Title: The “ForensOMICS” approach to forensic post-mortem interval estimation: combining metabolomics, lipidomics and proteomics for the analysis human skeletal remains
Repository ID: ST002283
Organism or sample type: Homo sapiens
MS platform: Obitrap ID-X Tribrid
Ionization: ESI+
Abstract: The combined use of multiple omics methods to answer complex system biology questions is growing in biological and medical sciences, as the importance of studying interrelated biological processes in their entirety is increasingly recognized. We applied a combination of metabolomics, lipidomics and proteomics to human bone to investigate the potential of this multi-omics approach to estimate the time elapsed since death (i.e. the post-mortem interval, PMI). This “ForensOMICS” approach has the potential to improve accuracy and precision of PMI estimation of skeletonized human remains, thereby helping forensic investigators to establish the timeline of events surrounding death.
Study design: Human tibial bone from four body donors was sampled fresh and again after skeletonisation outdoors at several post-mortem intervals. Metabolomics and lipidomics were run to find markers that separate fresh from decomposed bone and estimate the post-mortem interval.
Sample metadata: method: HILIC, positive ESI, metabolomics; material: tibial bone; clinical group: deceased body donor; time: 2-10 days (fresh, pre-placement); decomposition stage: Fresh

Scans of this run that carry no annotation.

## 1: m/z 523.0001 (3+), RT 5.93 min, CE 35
Large (>15%): 133.0853, 173.4594, 177.1111, 221.1374
Small (<15%): 170.3490, 208.3291, 243.1508, 357.1087, 380.8428, 461.2547, 615.7856, 761.8324, 1093.7316, 1477.4305

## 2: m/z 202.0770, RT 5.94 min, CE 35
Large (>15%): 202.0767
Small (<15%): 54.9043, 62.0597, 85.0644, 86.1117, 100.0751, 102.0908, 103.0536, 128.0697, 156.1011

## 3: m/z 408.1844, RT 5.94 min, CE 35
Large (>15%): 408.1840
Small (<15%): 73.9222, 89.0592, 195.1214, 264.0940, 274.9496, 299.6862, 321.3949, 360.9318, 363.1613, 364.3869

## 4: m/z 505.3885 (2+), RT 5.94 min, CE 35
Large (>15%): 133.0851, 173.4591, 177.1112, 362.2206, 547.3322
Small (<15%): 155.0977, 197.0973, 225.3066, 289.3590, 298.5815, 389.5824, 454.6134, 503.3066, 962.8657

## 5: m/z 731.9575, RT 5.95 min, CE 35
Large (>15%): 87.0442, 89.0598, 133.0862, 177.1124, 221.1399
Small (<15%): 105.9745, 388.4140, 609.2296

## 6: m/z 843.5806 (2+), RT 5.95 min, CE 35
Large (>15%): 147.3462, 147.3550, 147.3641, 147.3814, 173.4579, 210.3301, 221.1374, 410.3537, 508.7860, 544.5728, 754.9537, 1092.1997, 1300.5609, 1603.1139

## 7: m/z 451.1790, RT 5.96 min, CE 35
Large (>15%): 451.1785
Small (<15%): 70.9410, 75.9348, 100.0058, 180.2256, 185.1684, 208.7877, 253.1151, 273.8547, 377.1423, 377.4310, 421.8122

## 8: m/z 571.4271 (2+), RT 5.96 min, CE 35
Large (>15%): 133.0851, 173.4616, 177.1112, 221.1371, 243.1512, 428.7633, 680.4116, 993.7433
Small (<15%): 131.0693, 303.9487, 737.1063, 790.8016, 905.6954, 977.9003

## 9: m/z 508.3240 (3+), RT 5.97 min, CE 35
Large (>15%): 133.0851, 147.3511, 147.3611, 147.3700, 173.4567, 173.4640, 177.1114, 179.9293, 199.1238, 221.1370, 313.9866, 491.4294, 623.9492, 644.0594

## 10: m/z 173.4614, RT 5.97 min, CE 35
Large (>15%): 58.1756, 59.8686, 61.8475, 64.7631, 66.7994, 70.5174, 80.1606, 109.3348, 110.9421, 136.0304, 143.1612, 166.3077, 173.4632

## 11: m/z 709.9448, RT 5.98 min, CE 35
Large (>15%): 87.0442, 89.0598, 133.0863, 177.1127, 496.2737, 664.4606
Small (<15%): 221.1379, 319.3294, 419.8192, 463.2172, 523.0970, 530.7997, 561.4274, 608.3994

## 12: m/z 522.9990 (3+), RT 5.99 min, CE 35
Large (>15%): 133.0851, 173.4552, 173.4647, 177.1113, 199.1239, 980.5010
Small (<15%): 133.5274, 136.4271, 152.6352, 199.1641, 240.1352, 263.0049, 473.7534, 536.9282

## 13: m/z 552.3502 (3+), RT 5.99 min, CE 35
Large (>15%): 173.4613, 177.1111, 199.1243, 214.5212, 221.1375, 224.3973, 283.1732, 320.8259, 535.4542, 943.5622, 1062.3661, 1266.8629, 1297.8347, 1499.5073

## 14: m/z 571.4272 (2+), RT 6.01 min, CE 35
Large (>15%): 117.0902, 133.0853, 173.4561, 173.4659, 177.1112, 199.1246, 217.2784, 218.1250, 221.1378, 269.7245, 800.2632, 839.6997, 961.7231, 1132.2257

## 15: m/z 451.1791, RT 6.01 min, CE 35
Large (>15%): 451.1784
Small (<15%): 66.0780, 163.8587, 189.8114, 253.1149, 361.2730, 377.1427, 434.7151

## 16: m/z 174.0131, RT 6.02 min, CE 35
Large (>15%): 50.9604, 103.0239, 119.0087, 125.0533, 159.1834

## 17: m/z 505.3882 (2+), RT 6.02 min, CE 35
Large (>15%): 133.0851, 173.4533, 173.4629, 221.1370, 362.2212, 362.7225
Small (<15%): 236.5658, 268.1755, 334.1602, 363.0270, 408.8989, 411.6409, 547.3307, 719.0527

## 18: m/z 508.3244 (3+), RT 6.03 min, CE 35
Large (>15%): 133.0852, 173.4578, 173.4669, 177.1114, 221.1373, 491.4297
Small (<15%): 216.8232, 295.0967, 570.4895, 1249.5834, 1268.4628, 1297.4689, 1300.5533, 1522.7598

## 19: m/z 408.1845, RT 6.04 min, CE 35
Large (>15%): 408.1844
Small (<15%): 66.8967, 89.0593, 108.8838, 133.0856, 151.0301, 164.9295, 195.1220, 218.8501, 220.0329, 318.3656, 363.1636, 370.1101

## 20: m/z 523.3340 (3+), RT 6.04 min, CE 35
Large (>15%): 133.0852, 173.4549, 173.4637, 177.1111, 221.1373, 229.6505, 376.3274, 394.7666, 521.0145, 549.7892, 627.9184, 635.3859, 872.4738, 1061.8453

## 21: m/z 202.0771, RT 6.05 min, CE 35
Large (>15%): 202.0769
Small (<15%): 54.0482, 59.9715, 70.9497, 74.1075, 81.1005, 128.0698, 128.9852, 131.1502, 156.1010, 189.2260

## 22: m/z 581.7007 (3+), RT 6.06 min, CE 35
Large (>15%): 173.4589, 177.1115, 221.1371, 282.2786, 537.5311
Small (<15%): 254.5786, 265.1627, 271.0344, 342.9064, 494.3858, 570.2576, 643.8304, 1020.7216, 1104.7914

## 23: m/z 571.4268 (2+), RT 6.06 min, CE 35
Large (>15%): 133.0855, 173.4549, 173.4645, 177.1116, 199.1247, 221.1373, 563.4145, 993.7548
Small (<15%): 176.8102, 266.0782, 309.1899, 353.1060, 515.8143, 856.0237

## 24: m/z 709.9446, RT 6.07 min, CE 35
Large (>15%): 87.0441, 89.0598, 133.0862, 177.1127, 664.4597
Small (<15%): 85.0129, 137.0340, 179.0183, 238.9819, 312.0739, 434.0129, 496.2703, 519.1436, 565.7127

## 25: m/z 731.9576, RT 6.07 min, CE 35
Large (>15%): 87.0441, 89.0598, 133.0862, 177.1127
Small (<15%): 102.9074, 156.8604, 199.1250, 221.1391, 251.3022, 356.9289, 388.3682, 459.8778, 600.5587, 623.2410

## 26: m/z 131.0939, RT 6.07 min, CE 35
Large (>15%): 70.0647, 71.0681
Small (<15%): 60.0553, 72.0521, 86.0596, 113.0897

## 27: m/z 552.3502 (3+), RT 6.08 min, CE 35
Large (>15%): 173.4558, 173.4649, 177.1112, 184.1446, 193.7804, 205.2555, 221.1369, 243.1503, 243.6530, 287.8797, 468.8200, 535.4568, 642.5149, 654.7491

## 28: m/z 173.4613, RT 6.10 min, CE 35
Large (>15%): 50.8483, 53.3909, 54.2671, 55.5305, 67.4103, 70.2479, 83.0883, 96.5071, 100.2775, 103.5036, 109.6298, 173.4639

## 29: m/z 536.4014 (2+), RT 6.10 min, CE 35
Large (>15%): 133.0853, 147.3581, 147.3675, 173.4583, 184.0727, 318.7912, 336.8024, 363.7896, 408.7861, 471.7953, 472.7995, 483.2766, 518.3232, 1065.7831

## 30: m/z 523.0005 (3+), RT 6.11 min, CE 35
Large (>15%): 133.0852, 173.4593, 177.1112
Small (<15%): 218.9669, 221.1373, 237.5221, 265.1645, 359.2028, 643.5535, 1016.8351, 1077.5126, 1137.8185, 1279.3967, 1333.6313

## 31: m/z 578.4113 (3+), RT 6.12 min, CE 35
Large (>15%): 173.4549, 173.4646, 177.1115, 309.2370, 376.1398, 550.9586, 569.3511, 646.6677, 753.3115, 896.8996, 1290.8982, 1403.6985
Small (<15%): 286.9387, 961.7728

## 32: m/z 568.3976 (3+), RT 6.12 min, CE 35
Large (>15%): 173.4559, 173.4631, 177.1114, 187.7314, 273.5932, 292.6984, 313.4245, 387.1064, 392.8530, 446.6101, 551.4488, 643.4629, 643.7086, 1077.4368

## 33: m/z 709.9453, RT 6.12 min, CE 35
Large (>15%): 87.0442, 89.0598, 133.0862, 177.1123, 355.7110, 496.2738
Small (<15%): 194.8234, 206.0877, 208.9469, 219.9208, 223.9435, 325.8167, 329.8500, 573.0723

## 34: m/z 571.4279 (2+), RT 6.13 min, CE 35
Large (>15%): 133.0851, 147.3505, 147.3603, 173.4572, 173.4643, 177.1110, 199.6267, 204.6760, 221.1374, 289.4390, 400.2590, 500.1026, 930.4995, 993.7390

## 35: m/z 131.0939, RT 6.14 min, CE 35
Large (>15%): 70.0647, 71.0680
Small (<15%): 60.0552, 72.0520, 113.0896

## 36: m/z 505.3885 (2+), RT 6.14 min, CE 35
Large (>15%): 133.0852, 173.4605, 177.1112, 221.1374, 362.2219
Small (<15%): 142.1842, 148.4907, 155.6586, 184.7016, 206.6921, 362.7226, 680.5296, 711.8145, 908.9282

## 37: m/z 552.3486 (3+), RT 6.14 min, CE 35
Large (>15%): 147.3461, 147.3553, 147.3646, 147.3816, 173.4601, 177.1113, 199.1244, 221.1375, 275.8325, 386.2607, 481.0199, 481.6664, 535.4545, 592.1094

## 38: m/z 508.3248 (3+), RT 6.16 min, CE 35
Large (>15%): 133.0853, 173.4579, 177.1116, 177.4031, 188.4244, 239.1485, 242.8870, 261.9369, 264.5744, 377.3122, 443.1461, 491.4292, 493.9385, 737.1078

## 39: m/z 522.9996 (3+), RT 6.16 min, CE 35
Large (>15%): 133.0852, 173.4550, 173.4646, 177.1115, 193.8816, 199.1241, 221.1375, 336.8433, 356.2739, 429.5884, 465.9317, 479.7726, 642.7338, 1062.1313

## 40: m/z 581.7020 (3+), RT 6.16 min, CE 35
Large (>15%): 147.3391, 147.3470, 147.3565, 147.3645, 147.3732, 173.4576, 173.4651, 177.1113, 199.1243, 221.1375, 394.2325, 556.1486, 758.9370, 1569.2520

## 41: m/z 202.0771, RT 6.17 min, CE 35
Large (>15%): 202.0767
Small (<15%): 106.9613, 121.1372, 122.1114, 150.9363, 187.9137

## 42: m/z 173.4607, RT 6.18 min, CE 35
Large (>15%): 59.0815, 85.0641, 95.9725, 115.8443

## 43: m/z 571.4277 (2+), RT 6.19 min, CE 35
Large (>15%): 133.0852, 173.4604, 177.1115
Small (<15%): 199.6259, 218.8133, 221.1370, 274.1028, 346.5077, 354.5222, 502.7346, 679.4131, 760.6418, 777.4069, 785.7805

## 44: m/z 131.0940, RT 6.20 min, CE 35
Large (>15%): 70.0647, 71.0680
Small (<15%): 60.0552, 72.0520, 113.0897

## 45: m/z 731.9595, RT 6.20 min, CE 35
Large (>15%): 87.0442, 89.0598, 133.0863, 177.1124, 221.1386
Small (<15%): 110.8584, 118.0953, 177.9784, 199.1262, 201.7831, 202.1432, 614.5837

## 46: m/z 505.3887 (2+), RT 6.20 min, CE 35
Large (>15%): 133.0851, 147.3410, 147.3497, 147.3592, 147.3691, 147.3784, 173.4582, 177.1116, 193.2312, 221.1369, 350.3194, 503.3038, 591.3527, 926.4564

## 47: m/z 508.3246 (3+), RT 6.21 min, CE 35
Large (>15%): 133.0853, 173.4612, 177.1111, 221.1376, 491.4301
Small (<15%): 155.0987, 184.4294, 185.3487, 192.7533, 199.1238, 308.2968, 351.4804, 379.0844, 590.0318

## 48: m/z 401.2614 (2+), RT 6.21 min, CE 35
Large (>15%): 89.0591, 99.4429, 99.5725, 110.1767, 111.5821, 113.3568, 131.4981, 133.0849, 136.6160, 173.4640, 205.2054, 210.8064, 403.2225, 801.7576

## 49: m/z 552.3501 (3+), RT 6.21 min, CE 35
Large (>15%): 173.4639, 177.1114, 184.0730, 190.6889, 199.1238, 207.6372, 221.1373, 226.5670, 265.1193, 478.6050, 479.4472, 535.4547, 701.4250, 1280.5219

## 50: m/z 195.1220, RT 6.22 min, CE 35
Large (>15%): 70.0647, 112.0863
Small (<15%): 98.0596

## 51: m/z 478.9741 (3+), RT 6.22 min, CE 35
Large (>15%): 133.0853, 173.4567, 173.4662, 177.1111, 221.1376, 517.2820, 885.8563, 1322.5558
Small (<15%): 332.6375, 446.1310, 508.2396, 1043.7479, 1072.4200, 1088.4515

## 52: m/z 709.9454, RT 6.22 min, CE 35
Large (>15%): 87.0442, 89.0598, 133.0862, 177.1124, 221.1391
Small (<15%): 102.0677, 256.9460, 278.8167, 626.4511, 664.4576

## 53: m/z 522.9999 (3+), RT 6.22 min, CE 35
Large (>15%): 133.0852, 147.3462, 147.3542, 147.3640, 155.0979, 173.4591, 177.1110, 199.1248, 221.1372, 221.6393, 353.2176, 824.7587, 1048.0536, 1549.3441

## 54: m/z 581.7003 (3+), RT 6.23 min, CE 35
Large (>15%): 149.7275, 173.0947, 173.4588, 177.1115, 180.3653, 195.5934, 220.1664, 221.1377, 243.1501, 251.6640, 252.4148, 265.1640, 282.2787, 1220.4130

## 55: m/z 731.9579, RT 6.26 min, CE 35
Large (>15%): 87.0442, 89.0598, 133.0863, 177.1126
Small (<15%): 117.0914, 120.0510, 177.1049, 181.9585, 356.2146

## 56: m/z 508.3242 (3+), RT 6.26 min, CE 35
Large (>15%): 133.0852, 173.4570, 173.4665, 177.1116, 221.1382, 305.5828, 491.4293
Small (<15%): 135.8767, 136.9224, 155.0984, 221.4201, 363.4543, 423.7295, 496.1749

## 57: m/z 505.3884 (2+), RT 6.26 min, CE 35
Large (>15%): 133.0853, 173.4611, 177.1114, 221.1371, 362.2213, 362.7241, 547.3293, 722.3229
Small (<15%): 122.4135, 128.9741, 159.9446, 175.3498, 375.2361, 385.3677

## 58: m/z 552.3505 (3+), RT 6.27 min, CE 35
Large (>15%): 157.4671, 173.4598, 177.1111, 199.1234, 221.1372, 266.4616, 283.1745, 309.1879, 374.1030, 406.5484, 448.0371, 535.4551, 1335.7202, 1557.4587

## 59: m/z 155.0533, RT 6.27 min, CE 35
Large (>15%): 73.0758, 84.8955, 111.1019, 155.0532

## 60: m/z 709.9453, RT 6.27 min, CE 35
Large (>15%): 87.0442, 89.0599, 133.0863, 177.1123
Small (<15%): 117.0908, 131.0708, 175.0965, 221.1385, 223.8821, 283.1563, 574.5612, 664.4586

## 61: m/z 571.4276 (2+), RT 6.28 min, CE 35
Large (>15%): 133.0853, 134.0889, 147.3452, 147.3545, 147.3639, 147.3742, 173.4642, 177.1111, 221.1378, 304.6620, 428.7616, 559.2947, 829.5203, 850.6137

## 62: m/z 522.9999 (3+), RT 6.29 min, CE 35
Large (>15%): 133.0852, 173.4540, 173.4634, 177.1113, 199.1241, 221.1374
Small (<15%): 383.1252, 388.9435, 423.6866, 447.0181, 512.9767, 585.2544, 1010.9760, 1052.9481

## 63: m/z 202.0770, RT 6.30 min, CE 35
Large (>15%): 202.0768
Small (<15%): 68.9094, 73.0984, 81.9688, 102.0907, 102.1069

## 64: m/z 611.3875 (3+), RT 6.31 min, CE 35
Large (>15%): 173.4586, 177.1109, 221.1376, 261.8457, 285.7792, 322.3441, 441.0208, 452.2234, 536.8429, 539.4355, 570.7090, 748.9225, 1287.7714, 1528.4386

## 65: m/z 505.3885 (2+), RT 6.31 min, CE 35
Large (>15%): 133.0852, 173.4565, 173.4661, 177.1112, 221.1371, 362.2217, 408.8757, 462.2203, 591.3558, 785.7401
Small (<15%): 253.5167, 292.5995, 305.4692, 313.4207

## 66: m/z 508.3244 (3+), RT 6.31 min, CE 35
Large (>15%): 133.0853, 173.4549, 173.4645, 177.1113, 221.1371, 239.1478, 491.4283, 992.7386, 1174.5182
Small (<15%): 199.1245, 283.1732, 290.2302, 675.3889, 829.6526

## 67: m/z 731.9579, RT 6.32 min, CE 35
Large (>15%): 87.0441, 89.0598, 90.0632, 133.0862, 177.1123, 589.3771
Small (<15%): 243.9791

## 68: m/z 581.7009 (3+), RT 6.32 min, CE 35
Large (>15%): 147.3457, 147.3537, 147.3621, 147.3710, 147.3792, 173.4601, 177.1113, 273.9796, 388.1632, 449.7505, 451.2755, 459.4339, 537.5366, 1018.5974

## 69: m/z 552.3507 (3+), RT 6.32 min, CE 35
Large (>15%): 173.4601, 177.1113, 221.1378, 535.4564
Small (<15%): 184.0725, 192.7746, 199.1246, 243.1499, 253.2568, 283.1738, 375.2000, 475.5074, 645.2714, 1606.0209

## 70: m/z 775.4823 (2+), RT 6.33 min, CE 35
Large (>15%): 133.0851, 173.4571, 173.4668, 177.1113, 221.1370
Small (<15%): 199.1242, 277.7479, 299.0613, 335.6490, 406.3222, 501.8671, 524.7650, 955.7527, 1461.5856

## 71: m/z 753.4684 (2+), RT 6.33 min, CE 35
Large (>15%): 133.0852, 173.4559, 173.4656, 177.1111, 221.1379, 744.9542, 1041.2019
Small (<15%): 183.4992, 223.6067, 226.7661, 229.6515, 230.4181, 479.4848, 515.0466

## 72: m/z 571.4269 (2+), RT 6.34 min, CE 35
Large (>15%): 133.0853, 134.0887, 147.3593, 147.3690, 173.4629, 177.1116, 221.1377, 221.6392, 399.6780, 429.2622, 754.4355, 905.6874, 949.7133, 959.7095

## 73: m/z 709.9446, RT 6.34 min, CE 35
Large (>15%): 87.0442, 89.0599, 133.0863, 177.1128, 664.4609
Small (<15%): 175.0966, 302.9180, 496.2696, 643.4479, 675.8762

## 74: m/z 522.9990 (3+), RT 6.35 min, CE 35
Large (>15%): 133.0852, 147.3454, 147.3549, 147.3636, 173.4598, 177.1113, 199.1242, 221.1373, 873.2171, 960.5927, 1313.9512, 1337.8905
Small (<15%): 333.5965, 510.8352

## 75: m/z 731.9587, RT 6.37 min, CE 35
Large (>15%): 87.0442, 89.0598, 133.0863, 177.1127
Small (<15%): 90.0631, 94.9788, 107.9177, 115.0512, 117.0912, 131.0708, 154.1049, 221.1389, 358.7243, 410.9214

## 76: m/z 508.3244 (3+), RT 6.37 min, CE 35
Large (>15%): 133.0852, 173.4581, 173.4671, 177.1113, 199.1242, 221.1376, 243.1505, 491.4294, 679.4123
Small (<15%): 706.6292, 896.4042, 1320.1395, 1465.2767, 1514.5536

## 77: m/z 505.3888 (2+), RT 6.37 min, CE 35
Large (>15%): 133.0852, 147.3416, 147.3511, 147.3607, 147.3706, 173.4603, 177.1115, 215.7106, 221.1377, 362.2207, 591.3533, 652.4141, 883.7535, 1000.1477

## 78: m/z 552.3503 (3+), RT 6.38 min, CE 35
Large (>15%): 173.4592, 177.1112, 199.1252, 221.1375, 535.4550
Small (<15%): 184.0719, 243.1495, 411.2334, 491.6800, 508.9136, 700.9175, 782.6323, 1203.5269, 1395.0150

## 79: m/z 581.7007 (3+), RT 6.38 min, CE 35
Large (>15%): 173.4532, 173.4626, 177.1111, 221.1373, 265.1638, 282.2783, 339.1652, 537.5339
Small (<15%): 199.1247, 229.6512, 243.1509, 397.2430, 1202.9825, 1608.5979

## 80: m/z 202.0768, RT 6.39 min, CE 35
Large (>15%): 202.0767
Small (<15%): 55.0449, 65.0306, 134.9249, 171.1154, 191.2426

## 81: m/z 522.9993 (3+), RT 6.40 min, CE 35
Large (>15%): 133.0852, 173.4608, 177.1114, 221.1372
Small (<15%): 194.6245, 205.5439, 390.9322, 405.1608, 448.8479, 451.9955, 1048.0719, 1060.7495, 1166.9659, 1296.1442

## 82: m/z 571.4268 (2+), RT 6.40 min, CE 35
Large (>15%): 133.0853, 173.4552, 173.4647, 177.1111, 256.4891, 262.6123, 664.3682, 905.6951
Small (<15%): 147.6494, 149.0356, 196.7845, 202.0889, 204.4922, 229.5606

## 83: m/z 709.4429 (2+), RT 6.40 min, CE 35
Large (>15%): 133.0852, 134.0892, 147.3511, 147.3595, 147.3690, 147.3773, 173.4608, 177.1116, 199.1247, 221.1371, 496.2671, 552.3277, 608.3925, 664.4548

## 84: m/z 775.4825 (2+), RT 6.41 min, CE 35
Large (>15%): 133.0852, 173.4613, 177.1114
Small (<15%): 221.1371, 243.1502, 277.6982, 355.0689, 367.6040, 445.5780, 466.8269, 927.1862, 960.5860, 1101.2489, 1315.5840

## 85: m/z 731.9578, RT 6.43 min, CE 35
Large (>15%): 87.0442, 89.0598, 133.0862, 177.1126
Small (<15%): 91.0900, 110.9809, 175.0972, 223.9075, 471.9642, 609.6659

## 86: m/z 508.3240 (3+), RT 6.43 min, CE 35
Large (>15%): 133.0851, 173.4586, 177.1114, 199.1243, 221.1373, 239.1475, 491.4293, 696.4344
Small (<15%): 243.1494, 313.5054, 409.9909, 539.2816, 561.1763, 1021.1878

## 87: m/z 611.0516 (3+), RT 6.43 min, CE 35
Large (>15%): 147.3402, 147.3485, 147.3571, 147.3661, 147.3742, 155.0985, 173.4578, 177.1111, 221.1373, 277.3209, 308.9569, 530.0440, 722.4506, 1528.7020

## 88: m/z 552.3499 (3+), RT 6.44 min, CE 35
Large (>15%): 173.4532, 173.4621, 177.1113, 184.0725, 221.1371, 243.1504, 535.4557
Small (<15%): 199.1241, 229.6508, 283.1726, 349.2168, 751.7831, 1358.0814, 1611.6326

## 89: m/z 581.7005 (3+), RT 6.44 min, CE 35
Large (>15%): 147.3507, 147.3594, 147.3674, 147.3755, 173.4596, 177.1114, 199.1244, 221.1377, 280.8900, 282.2779, 353.2142, 510.9128, 537.5333, 783.1617

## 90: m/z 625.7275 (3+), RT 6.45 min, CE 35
Large (>15%): 173.4594, 177.1118
Small (<15%): 187.7667, 199.1240, 221.1369, 334.8664, 520.9781, 636.2128, 644.7625, 728.9788, 832.2905, 1590.6781, 1704.9379, 1779.0599

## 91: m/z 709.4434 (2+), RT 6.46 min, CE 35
Large (>15%): 133.0852, 173.4580, 177.1115, 221.1374, 485.2969, 496.2670, 552.3297, 608.3938, 664.4547, 1093.6604
Small (<15%): 288.8434, 601.6193, 1183.4277, 1359.8215
